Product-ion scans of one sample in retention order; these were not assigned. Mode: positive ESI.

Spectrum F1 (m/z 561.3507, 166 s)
strong (>30%): 262.162 306.191 350.215 394.246 544.331 545.336
medium (5-30%): 133.088 174.110 218.140 307.199 431.104 438.273 544.403 546.332

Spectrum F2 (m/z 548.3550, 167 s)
strong (>30%): 133.086 177.112 503.303 504.311 530.317
medium (5-30%): 89.059 115.957 134.095 309.190 336.198 502.322 531.315 545.331 546.614

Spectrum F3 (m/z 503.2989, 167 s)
strong (>30%): 133.086 503.305
medium (5-30%): 89.059 131.069 177.112 221.137 265.165 294.194 353.217 415.243 487.278
weak (<5%): 371.226 460.282 485.279

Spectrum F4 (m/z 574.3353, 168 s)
strong (>30%): 336.203 380.228 574.343
medium (5-30%): 204.122 248.147 292.173 308.205 337.206 381.228 424.253 468.284 530.320 546.349
weak (<5%): 396.270

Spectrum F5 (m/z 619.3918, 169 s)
strong (>30%): 289.946 540.004 574.342
medium (5-30%): 232.127 267.944 292.177 329.952 393.976 434.683 452.907 457.993 504.022 575.345 604.355

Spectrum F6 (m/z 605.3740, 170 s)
strong (>30%): 262.165 306.190 350.216 588.357
medium (5-30%): 218.137 351.212 394.242 395.246 438.269 470.310 482.295 526.330 570.345 589.366

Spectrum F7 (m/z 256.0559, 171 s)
strong (>30%): 85.047 103.079 151.041 173.131 174.092 175.103 193.051 193.098 211.075 212.093 235.122 242.218 256.059
medium (5-30%): 181.157

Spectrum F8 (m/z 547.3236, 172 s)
strong (>30%): 133.087 547.330
medium (5-30%): 89.062 177.113 221.141 265.163 309.190 503.297 531.305
weak (<5%): 131.074 178.112 353.229 459.273 531.263

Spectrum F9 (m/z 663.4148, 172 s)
strong (>30%): 292.176 618.369
medium (5-30%): 204.123 248.149 308.206 336.199 337.211 380.228 381.228 424.252 590.369 619.372 622.031 648.370

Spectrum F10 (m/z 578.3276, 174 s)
strong (>30%): 561.309 578.336
medium (5-30%): 89.063 103.040 147.066 177.113
weak (<5%): 133.086 147.102 178.115 221.137 323.172 419.014 531.309 543.307

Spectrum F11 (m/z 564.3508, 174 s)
strong (>30%): 547.332 564.353
medium (5-30%): 133.087 177.119 211.108 221.141 291.157 307.151 325.949 353.233 423.156 505.702 548.314 561.321

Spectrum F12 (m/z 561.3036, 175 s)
strong (>30%): 89.060 103.040 163.099 177.122 191.097 199.032 235.114 235.142 291.080 335.130 378.188 461.144 516.337 547.329

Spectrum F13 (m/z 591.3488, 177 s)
strong (>30%): 133.087 177.112 221.140
medium (5-30%): 89.061 131.067 175.101 265.163 283.178 309.187 353.219 382.242 397.238 485.291 547.325

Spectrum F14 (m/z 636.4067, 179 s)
strong (>30%): 636.412
medium (5-30%): 133.086 183.005 205.129 237.072 363.755 369.946 393.156 453.029 501.027 512.944 590.378 620.294 634.171

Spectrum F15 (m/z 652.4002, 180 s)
strong (>30%): 133.087 635.386 636.389
medium (5-30%): 89.060 96.048 159.118 177.113 178.116 221.137 226.110 241.065 592.356 637.407 650.389

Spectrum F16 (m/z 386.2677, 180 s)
strong (>30%): 191.131 369.248 370.247
medium (5-30%): 133.086 173.078 223.151 249.175 260.992 277.094 292.174 336.199 362.173 368.124 380.240

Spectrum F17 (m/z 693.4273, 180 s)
strong (>30%): 306.190 350.220 394.237 438.270 482.291 676.413 677.414
medium (5-30%): 174.112 262.162 351.219 395.240 526.327 678.423 691.379

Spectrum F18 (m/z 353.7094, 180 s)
strong (>30%): 89.062 114.098 292.176 336.201
medium (5-30%): 112.073 131.067 138.089 141.069 160.100 169.105 230.141 291.117 337.201 351.181

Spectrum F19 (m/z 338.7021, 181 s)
strong (>30%): 89.061 133.085 177.114 221.134 315.167 329.187 337.171
medium (5-30%): 167.108 233.076 264.180 276.152 307.196 321.130 329.688

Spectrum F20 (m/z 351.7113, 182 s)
strong (>30%): 87.050 133.089 144.022 160.099 170.117 177.110 179.082 206.956 217.046 275.146 294.316 307.148 335.193 350.172

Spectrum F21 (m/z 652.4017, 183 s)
strong (>30%): 133.088 177.114 635.384 636.386 649.352
medium (5-30%): 89.067 148.066 221.136 309.190 344.343 386.222 456.221 637.408 650.355

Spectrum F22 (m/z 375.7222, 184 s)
strong (>30%): 89.056 103.052 133.081 153.057 160.103 186.107 187.112 204.122 249.148 253.162 292.177 306.188 332.200 336.204

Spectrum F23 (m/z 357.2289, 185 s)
strong (>30%): 89.062 102.068 124.090 133.086 166.090 177.109 188.101 243.161 340.210 351.203 353.216
medium (5-30%): 134.137 219.150 309.194

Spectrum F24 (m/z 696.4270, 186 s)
strong (>30%): 133.086 177.114 679.409 680.413
medium (5-30%): 89.062 131.070 140.066 222.145 241.061 451.013 540.006 681.445 693.386 694.401

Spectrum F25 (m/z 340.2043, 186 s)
strong (>30%): 133.088 177.114
medium (5-30%): 87.045 89.063 133.059 155.088 195.929 199.117 213.045 221.145 228.122 303.083 309.188 340.209

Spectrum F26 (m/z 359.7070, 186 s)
strong (>30%): 133.088 134.088 166.091 177.113 222.145 227.171 262.125 287.159 340.239 351.700
medium (5-30%): 232.126 254.142 351.202 351.658

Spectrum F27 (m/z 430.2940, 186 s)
strong (>30%): 413.273
medium (5-30%): 130.094 147.103 174.117 228.121 295.080 297.197 336.204 347.166 349.082 410.848 413.348 414.290 415.283

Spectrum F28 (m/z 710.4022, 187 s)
strong (>30%): 133.083 207.123 597.007 663.386 693.387 694.379
medium (5-30%): 103.042 205.113 249.147 346.206 585.657 637.306 671.248 708.435

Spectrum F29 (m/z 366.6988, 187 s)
strong (>30%): 365.120
medium (5-30%): 104.045 133.082 155.034 166.088 275.159 285.185 297.116 329.136 348.211 351.150 365.044
weak (<5%): 103.038 213.048

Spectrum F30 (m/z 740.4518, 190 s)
strong (>30%): 740.460
medium (5-30%): 87.050 133.086 177.101 178.119 191.097 265.163 377.200 456.067 723.436
weak (<5%): 296.967 348.047 388.958 729.935

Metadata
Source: Homo sapiens
Acquired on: maXis
Preparation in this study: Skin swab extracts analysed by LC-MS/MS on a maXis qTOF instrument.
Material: skin swab extract
Project: skin swabs
Tags: skin swabs, lesions
